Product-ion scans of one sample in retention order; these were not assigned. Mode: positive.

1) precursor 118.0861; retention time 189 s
100.077 <17>
118.086 <100>

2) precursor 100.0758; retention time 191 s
100.076 <100>
100.114 <19>

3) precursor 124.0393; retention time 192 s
123.044 <69>
123.969 <13>
124.040 <100>
124.086 <51>

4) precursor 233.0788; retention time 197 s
186.184 <19>
230.100 <14>
233.075 <100>

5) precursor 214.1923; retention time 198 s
183.148 <100>
190.971 <18>
197.113 <10>

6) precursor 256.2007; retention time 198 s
81.067 <9>
97.069 <10>
109.103 <11>
177.095 <12>
183.151 <100>
193.118 <12>
197.147 <10>
201.124 <9>
227.204 <15>
233.030 <10>
237.023 <10>
239.085 <10>
239.125 <11>
239.149 <10>

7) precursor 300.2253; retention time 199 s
118.086 <100>
149.061 <22>
164.932 <40>
165.055 <37>
183.146 <45>
185.110 <29>
240.235 <25>
259.024 <23>
269.059 <22>
283.097 <28>

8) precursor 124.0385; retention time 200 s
80.060 <13>
97.070 <21>
107.071 <17>
124.040 <100>

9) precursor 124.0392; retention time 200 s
123.041 <100>
123.962 <17>
124.042 <97>
124.087 <60>

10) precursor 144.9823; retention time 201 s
84.044 <13>
121.968 <50>
144.984 <100>

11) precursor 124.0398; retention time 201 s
123.045 <100>
123.119 <16>
124.041 <54>
124.079 <23>
124.119 <16>

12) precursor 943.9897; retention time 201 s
338.028 <76>
392.168 <100>
406.360 <15>
470.911 <82>
475.928 <50>
501.919 <38>
518.961 <82>
638.993 <62>
791.992 <28>
795.028 <32>
802.242 <57>
849.087 <47>
870.164 <68>

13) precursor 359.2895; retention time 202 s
191.175 <19>
194.802 <5>
256.223 <100>
285.069 <12>
301.098 <9>
340.871 <11>
359.290 <64>

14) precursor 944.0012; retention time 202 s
160.841 <30>
306.993 <30>
311.138 <74>
381.178 <33>
573.209 <100>
607.358 <74>
619.201 <67>
630.941 <41>
649.025 <76>
757.242 <30>
773.180 <38>
791.149 <73>
835.174 <61>

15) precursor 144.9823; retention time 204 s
104.010 <26>
121.966 <100>
144.979 <81>

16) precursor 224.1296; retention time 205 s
115.038 <2>
139.036 <5>
189.089 <5>
195.083 <5>
206.953 <3>
220.007 <5>
224.126 <100>

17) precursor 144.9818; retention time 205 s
121.965 <100>
144.980 <61>

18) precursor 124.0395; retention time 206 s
123.045 <79>
123.068 <20>
123.122 <30>
123.972 <30>
124.040 <100>
124.087 <72>

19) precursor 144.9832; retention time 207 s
84.962 <16>
103.953 <11>
121.965 <53>
123.964 <21>
131.956 <18>
144.981 <100>

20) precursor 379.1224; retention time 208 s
233.069 <5>
235.051 <14>
297.149 <100>
313.207 <14>
319.179 <6>
331.138 <16>
331.234 <14>
343.313 <11>
363.077 <9>
379.125 <28>

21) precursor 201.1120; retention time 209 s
137.095 <23>
138.071 <38>
141.052 <26>
156.133 <19>
173.091 <21>
183.106 <17>
183.148 <36>
184.156 <48>
201.109 <100>

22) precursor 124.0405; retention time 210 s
123.044 <80>
123.079 <23>
123.962 <23>
124.038 <100>
124.087 <86>

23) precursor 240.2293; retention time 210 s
115.075 <21>
146.171 <4>
177.100 <27>
179.090 <26>
180.116 <11>
222.082 <24>
223.135 <17>
225.111 <13>
225.163 <14>
240.231 <100>

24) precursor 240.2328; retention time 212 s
109.104 <15>
121.106 <22>
163.117 <15>
181.120 <10>
184.141 <20>
223.128 <21>
240.236 <100>

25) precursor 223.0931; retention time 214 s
177.053 <17>
200.966 <19>
223.097 <100>

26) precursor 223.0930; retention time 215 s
160.038 <11>
188.960 <12>
201.114 <16>
223.094 <100>

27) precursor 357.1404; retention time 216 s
123.116 <60>
124.121 <32>
135.112 <38>
137.134 <31>
139.075 <29>
157.087 <38>
191.068 <28>
195.101 <33>
219.110 <44>
221.038 <26>
256.223 <100>
275.165 <38>
280.096 <32>
296.958 <44>

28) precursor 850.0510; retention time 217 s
248.916 <11>
299.926 <10>
357.946 <5>
403.958 <5>
431.956 <5>
523.954 <6>
543.955 <8>
563.946 <5>
583.963 <7>
638.937 <5>
675.978 <14>
808.004 <100>
808.997 <13>
850.041 <32>

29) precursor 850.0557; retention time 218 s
243.127 <8>
243.933 <6>
247.923 <14>
295.935 <6>
359.949 <9>
543.946 <8>
563.952 <9>
656.987 <11>
675.970 <17>
676.011 <11>
676.989 <6>
807.999 <100>
808.997 <20>
850.043 <37>

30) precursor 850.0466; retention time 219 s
257.942 <11>
297.928 <17>
333.995 <9>
348.986 <13>
349.993 <9>
420.836 <9>
431.954 <10>
432.933 <12>
563.967 <10>
655.975 <9>
675.983 <21>
808.013 <100>
808.993 <40>
850.049 <66>

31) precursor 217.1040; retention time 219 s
192.968 <26>
193.155 <24>
217.106 <100>

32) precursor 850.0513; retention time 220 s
227.927 <7>
245.938 <7>
299.933 <8>
319.934 <7>
359.944 <7>
411.934 <6>
469.132 <6>
478.304 <6>
596.062 <6>
655.982 <7>
675.996 <14>
808.003 <100>
809.003 <24>
850.045 <46>

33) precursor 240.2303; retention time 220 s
101.093 <93>
125.956 <15>
140.962 <86>
156.961 <100>
163.075 <94>
194.940 <75>
222.118 <84>
238.248 <30>

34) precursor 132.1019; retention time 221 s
86.096 <54>
121.970 <9>
132.104 <100>

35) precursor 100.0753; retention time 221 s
100.076 <100>
100.114 <24>

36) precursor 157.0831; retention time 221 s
106.990 <17>
157.086 <100>

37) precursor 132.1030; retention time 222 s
86.096 <41>
87.098 <19>
124.156 <5>
132.102 <100>

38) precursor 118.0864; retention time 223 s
90.056 <11>
99.982 <8>
118.086 <100>

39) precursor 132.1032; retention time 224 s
86.097 <16>
122.956 <16>
132.102 <100>

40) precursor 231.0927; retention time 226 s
171.062 <34>
173.073 <17>
205.072 <15>
231.092 <100>

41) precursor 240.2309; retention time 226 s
161.099 <12>
181.122 <17>
240.229 <100>

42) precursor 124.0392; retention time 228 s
123.041 <35>
123.064 <29>
123.075 <36>
123.118 <60>
124.040 <100>
124.085 <82>

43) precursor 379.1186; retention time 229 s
123.076 <16>
179.108 <9>
198.120 <14>
225.014 <16>
225.066 <15>
243.980 <10>
257.113 <11>
283.161 <12>
297.151 <40>
305.054 <15>
356.030 <13>
377.118 <9>
377.219 <7>
379.120 <100>

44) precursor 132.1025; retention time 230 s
86.097 <100>
132.102 <96>

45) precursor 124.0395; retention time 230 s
123.046 <19>
124.042 <100>
124.088 <23>
124.234 <4>

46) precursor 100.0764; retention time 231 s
99.083 <29>
100.075 <100>
100.098 <12>
100.209 <7>
100.444 <11>

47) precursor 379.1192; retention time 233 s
229.289 <2>
273.083 <14>
291.142 <6>
379.122 <100>

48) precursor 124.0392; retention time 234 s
123.048 <15>
123.957 <15>
124.039 <100>
124.075 <15>

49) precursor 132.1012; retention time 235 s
91.052 <20>
132.104 <100>

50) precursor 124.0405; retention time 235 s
123.044 <47>
123.080 <25>
124.040 <100>
124.084 <50>

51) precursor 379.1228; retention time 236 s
118.090 <13>
250.101 <9>
251.046 <8>
280.973 <4>
297.150 <16>
360.403 <4>
379.121 <100>

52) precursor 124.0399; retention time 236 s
79.054 <32>
124.039 <100>

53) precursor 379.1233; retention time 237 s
104.962 <8>
195.084 <4>
219.033 <8>
263.098 <10>
297.150 <19>
339.139 <6>
377.233 <10>
379.125 <100>

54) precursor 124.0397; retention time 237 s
95.085 <21>
124.039 <100>

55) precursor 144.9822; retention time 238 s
121.966 <54>
144.982 <100>

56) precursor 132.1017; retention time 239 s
86.097 <38>
132.104 <100>

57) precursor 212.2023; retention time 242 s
106.039 <100>
137.094 <21>
161.136 <80>

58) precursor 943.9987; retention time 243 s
146.886 <3>
228.132 <19>
327.840 <7>
393.221 <12>
519.178 <16>
568.305 <6>
574.658 <8>
664.735 <18>
753.251 <10>
784.590 <6>
812.073 <11>
815.280 <7>
839.110 <17>
943.998 <100>

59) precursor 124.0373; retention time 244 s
97.064 <12>
124.040 <100>

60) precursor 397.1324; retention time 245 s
185.008 <22>
188.141 <24>
189.132 <18>
299.163 <71>
314.792 <8>
337.274 <20>
379.117 <30>
395.235 <14>
397.138 <100>

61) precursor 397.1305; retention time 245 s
104.965 <15>
163.104 <12>
225.152 <16>
258.219 <13>
280.889 <10>
283.054 <10>
299.166 <100>
300.165 <21>
343.227 <20>
356.254 <9>
379.118 <24>
381.199 <16>
395.215 <20>
397.132 <45>

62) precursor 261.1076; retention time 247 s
169.085 <15>
242.182 <12>
243.124 <12>
261.104 <100>

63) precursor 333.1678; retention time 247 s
109.101 <15>
149.068 <17>
177.017 <8>
189.980 <10>
215.065 <9>
247.251 <25>
276.111 <19>
299.133 <11>
315.162 <14>
331.113 <9>
333.168 <100>

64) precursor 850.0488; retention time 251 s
228.904 <12>
253.946 <7>
319.925 <8>
411.942 <9>
431.957 <15>
451.955 <8>
523.949 <9>
543.970 <17>
583.965 <16>
587.080 <8>
675.973 <18>
676.990 <9>
808.002 <100>
808.995 <22>

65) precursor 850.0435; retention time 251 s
220.968 <5>
284.188 <5>
291.946 <5>
299.926 <4>
319.946 <5>
328.968 <5>
337.944 <6>
359.949 <6>
365.933 <6>
655.965 <5>
693.979 <8>
807.995 <100>
809.008 <11>
850.048 <43>

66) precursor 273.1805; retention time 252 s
91.042 <23>
115.078 <19>
137.093 <7>
196.131 <100>
197.131 <28>
211.131 <8>
214.146 <49>
216.137 <17>
231.131 <20>
238.225 <13>

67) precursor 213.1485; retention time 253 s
94.073 <34>
107.049 <20>
121.095 <25>
125.057 <38>
135.122 <52>
151.116 <14>
153.131 <59>
177.126 <21>
195.137 <79>
196.136 <37>
213.145 <100>

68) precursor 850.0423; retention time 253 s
236.961 <12>
245.956 <7>
278.198 <8>
289.131 <7>
359.954 <9>
374.154 <8>
432.947 <9>
502.215 <7>
543.955 <12>
583.977 <14>
675.986 <30>
808.006 <100>
809.030 <27>
810.017 <13>

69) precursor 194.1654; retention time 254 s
107.958 <31>
116.072 <76>
151.947 <20>
152.007 <35>
165.018 <26>
171.957 <23>
184.195 <9>
194.164 <100>

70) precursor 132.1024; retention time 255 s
86.097 <34>
103.951 <11>
121.966 <14>
132.103 <100>

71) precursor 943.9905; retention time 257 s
253.049 <10>
271.174 <14>
273.138 <12>
307.147 <8>
311.888 <7>
361.196 <7>
392.952 <9>
520.695 <7>
632.114 <9>
657.845 <11>
664.954 <7>
812.183 <7>
942.420 <8>
944.001 <100>

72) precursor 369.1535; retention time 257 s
130.996 <17>
147.065 <12>
151.117 <15>
237.023 <12>
244.128 <12>
295.021 <17>
306.989 <15>
309.130 <17>
314.964 <14>
325.100 <11>
327.002 <13>
331.139 <13>
367.276 <12>
369.159 <100>

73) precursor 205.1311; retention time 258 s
99.005 <9>
165.137 <19>
169.126 <17>
183.142 <15>
184.007 <3>
199.965 <5>
205.134 <100>

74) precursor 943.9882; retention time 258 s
142.981 <3>
349.208 <14>
352.263 <11>
524.018 <19>
560.047 <10>
602.219 <9>
631.313 <13>
692.007 <11>
697.146 <10>
708.274 <4>
717.708 <7>
863.911 <6>
940.163 <14>
943.995 <100>

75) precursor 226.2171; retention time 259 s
169.157 <7>
226.217 <100>

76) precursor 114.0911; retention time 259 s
90.951 <32>
114.091 <100>

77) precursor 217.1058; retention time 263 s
96.090 <23>
121.102 <23>
148.178 <9>
173.096 <45>
193.021 <39>
217.104 <100>

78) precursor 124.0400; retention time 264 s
105.025 <55>
113.035 <59>
124.038 <100>

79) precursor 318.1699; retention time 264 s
183.029 <18>
195.140 <16>
196.211 <12>
198.042 <18>
200.122 <8>
225.115 <20>
250.116 <12>
257.143 <8>
277.126 <16>
299.159 <26>
300.161 <9>
301.129 <17>
303.821 <8>
318.165 <100>

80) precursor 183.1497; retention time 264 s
141.956 <19>
156.140 <60>
183.151 <100>

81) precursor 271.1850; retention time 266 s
103.072 <27>
167.035 <100>
218.129 <71>
233.229 <76>

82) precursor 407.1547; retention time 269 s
349.158 <9>
407.152 <100>

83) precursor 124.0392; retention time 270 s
123.040 <14>
123.957 <16>
124.039 <100>
124.086 <33>

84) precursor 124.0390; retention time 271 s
123.045 <23>
124.041 <100>
124.084 <53>

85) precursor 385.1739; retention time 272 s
89.065 <28>
151.143 <18>
177.061 <17>
191.078 <19>
193.088 <20>
214.149 <20>
238.062 <25>
240.235 <100>
271.113 <15>
273.086 <21>
282.250 <18>
325.094 <18>
348.192 <16>
371.235 <16>

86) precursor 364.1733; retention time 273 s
99.080 <36>
115.033 <22>
148.000 <12>
167.029 <18>
251.036 <18>
267.156 <16>
279.219 <28>
304.149 <26>
309.177 <15>
347.127 <15>
361.154 <9>
364.174 <100>

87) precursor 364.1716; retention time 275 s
91.058 <17>
100.039 <15>
106.067 <12>
119.087 <14>
154.054 <18>
161.132 <11>
243.162 <10>
262.211 <9>
263.215 <14>
293.002 <10>
304.158 <17>
304.202 <14>
349.256 <14>
364.175 <100>

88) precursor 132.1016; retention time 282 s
114.063 <25>
121.969 <15>
132.104 <100>

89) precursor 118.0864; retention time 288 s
118.040 <11>
118.086 <100>

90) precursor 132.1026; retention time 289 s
114.054 <13>
132.102 <100>

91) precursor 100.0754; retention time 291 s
100.046 <10>
100.076 <100>

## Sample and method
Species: Homo sapiens
Mass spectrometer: maXis
Preparation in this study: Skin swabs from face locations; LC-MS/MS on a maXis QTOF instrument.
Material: Colgate facial cleanser product, diluted 1 to 10
Run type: standard
Project: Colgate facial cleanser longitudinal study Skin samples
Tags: Facial cleanser, skin, temporal
Repository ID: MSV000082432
